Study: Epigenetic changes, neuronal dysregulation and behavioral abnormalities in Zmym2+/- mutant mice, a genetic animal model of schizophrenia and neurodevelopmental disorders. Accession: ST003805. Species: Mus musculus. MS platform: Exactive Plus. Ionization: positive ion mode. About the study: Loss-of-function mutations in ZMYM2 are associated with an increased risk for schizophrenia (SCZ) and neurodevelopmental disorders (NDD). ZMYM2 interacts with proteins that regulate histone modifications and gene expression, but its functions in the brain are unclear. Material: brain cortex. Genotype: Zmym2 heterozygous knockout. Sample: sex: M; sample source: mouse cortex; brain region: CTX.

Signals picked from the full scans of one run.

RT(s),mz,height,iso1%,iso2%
592,848.169,1.3e5,52,-
592,660.594,1.1e5,45,-
592,686.610,9.8e4,-,-
592,607.567,8.5e4,-,-
592,839.705,7.3e4,-,-
593,918.663,4.1e5,52,-
593,912.645,2.1e5,-,-
593,937.659,8.7e4,-,-
593,927.664,7.0e4,-,-
593,782.570,1.6e5,-,-
593,484.400,1.5e5,-,-
593,514.448,7.1e4,-,-
593,680.583,7.0e4,-,-
593,598.542,1.7e5,-,-
593,428.374,1.3e5,-,-
593,538.540,8.3e4,-,-
593,638.609,7.2e4,-,-
593,598.506,7.0e4,-,-
594,936.657,2.4e5,-,-
594,686.585,2.3e5,48,-
594,784.666,1.6e5,50,-
594,757.638,7.9e4,-,-
594,706.684,1.3e5,60,-
594,612.558,1.0e5,-,-
594,746.608,1.2e5,63,-
594,817.707,9.7e4,-,-
594,751.565,7.0e4,-,-
595,876.692,5.4e5,53,19
595,774.638,2.3e5,54,-
595,754.574,1.9e5,-,-
595,855.714,1.3e5,-,-
595,798.638,9.3e4,47,-
595,824.619,9.2e4,-,-
595,793.559,8.3e4,-,-
596,653.549,1.0e5,-,-
596,822.681,3.6e5,52,-
596,666.605,3.1e5,51,-
596,680.620,9.1e4,65,-
596,818.593,7.5e4,-,-
596,777.561,7.1e4,-,-
596,671.560,3.8e5,45,-
596,482.494,8.4e4,-,-
596,624.629,8.0e4,-,-
596,800.698,1.3e5,-,-
596,465.468,9.0e4,-,-
597,646.612,7.8e4,-,-
597,677.513,1.4e5,42,-
597,599.544,7.1e4,-,-
598,661.540,5.4e5,46,-
598,868.682,4.3e5,53,17
598,830.606,2.8e5,53,25
598,852.589,1.6e5,-,-
598,603.497,8.7e4,-,-
598,686.440,8.3e4,-,-
598,930.603,8.3e4,-,-
598,936.619,2.7e5,62,23
598,914.635,1.2e5,65,-
598,827.703,1.0e5,-,-
599,795.634,6.5e5,57,15
599,830.665,5.2e5,57,-
599,810.634,3.2e5,35,-
599,790.678,2.8e5,47,-
600,802.571,4.0e5,47,20
600,800.655,2.3e5,46,-
600,844.744,1.5e5,35,-
600,887.550,1.1e5,48,-
600,835.602,8.6e4,-,-
600,838.689,8.0e4,-,-
600,835.767,7.9e4,-,-
600,650.645,2.7e5,55,-
600,668.656,2.6e5,47,-
600,632.635,1.6e5,49,-
600,902.669,1.5e5,56,-
600,690.637,1.3e5,47,-
600,892.686,1.1e5,81,-
600,444.369,7.6e4,-,-
601,802.668,5.6e5,52,14
601,843.742,2.6e5,-,-
601,621.631,1.3e5,-,-
601,920.664,9.7e4,-,-
601,554.481,8.2e4,-,-
601,894.696,7.1e4,-,-
601,856.680,2.5e5,63,25
602,919.659,1.8e5,-,-
602,849.275,7.3e4,-,-
602,618.619,1.4e5,46,-
602,839.718,1.4e5,-,-
602,939.288,8.8e4,-,-
603,636.630,4.0e5,39,13
603,848.273,9.6e4,-,-
603,938.288,8.3e4,-,-
603,526.413,7.0e4,-,-
603,860.696,5.6e5,56,19
603,840.647,1.3e5,61,-
603,685.414,4.5e5,49,17
603,666.641,1.0e5,49,-
603,658.612,3.7e5,55,-
603,586.542,2.3e5,-,-
603,669.442,2.3e5,46,-
603,821.647,1.9e5,52,-
